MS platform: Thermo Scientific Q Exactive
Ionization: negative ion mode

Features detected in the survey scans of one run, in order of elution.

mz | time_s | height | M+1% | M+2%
140.964 | 796 | 1.5e5 | - | -
96.939 | 796 | 7.9e4 | - | -
154.940 | 796 | 4.1e4 | - | -
171.139 | 797 | 1.2e5 | - | -
83.049 | 799 | 3.6e4 | - | -
141.071 | 799 | 1.5e5 | - | -
179.038 | 802 | 2.2e5 | - | -
123.056 | 803 | 1.5e5 | - | -
130.061 | 803 | 1.4e5 | - | -
94.030 | 803 | 1.2e5 | - | -
124.052 | 803 | 9.7e4 | - | -
125.036 | 803 | 6.7e4 | - | -
108.046 | 803 | 6.4e4 | - | -
102.056 | 803 | 6.3e4 | - | -
151.051 | 803 | 5.6e4 | - | -
99.047 | 803 | 5.5e4 | - | -
97.041 | 803 | 5.4e4 | - | -
124.040 | 803 | 4.3e4 | - | -
165.067 | 803 | 3.7e4 | - | -
138.067 | 803 | 3.5e4 | - | -
184.098 | 803 | 8.6e4 | - | -
137.072 | 803 | 4.5e4 | - | -
140.963 | 806 | 1.5e5 | - | -
83.001 | 811 | 3.3e4 | - | -
179.038 | 811 | 2.1e5 | - | -
140.963 | 811 | 1.5e5 | - | -
115.004 | 811 | 3.2e4 | - | -
140.964 | 813 | 1.4e5 | - | -
155.064 | 813 | 3.7e4 | - | -
156.998 | 814 | 1.3e5 | - | -
141.071 | 815 | 1.4e5 | - | -
98.974 | 815 | 3.2e4 | - | -
140.963 | 816 | 1.1e5 | - | -
96.939 | 817 | 5.4e4 | - | -
299.202 | 817 | 5.0e4 | - | -
179.038 | 820 | 2.1e5 | - | -
141.071 | 821 | 1.5e5 | - | -
97.000 | 821 | 5.4e4 | - | -
155.064 | 821 | 4.0e4 | - | -
98.974 | 821 | 3.3e4 | - | -
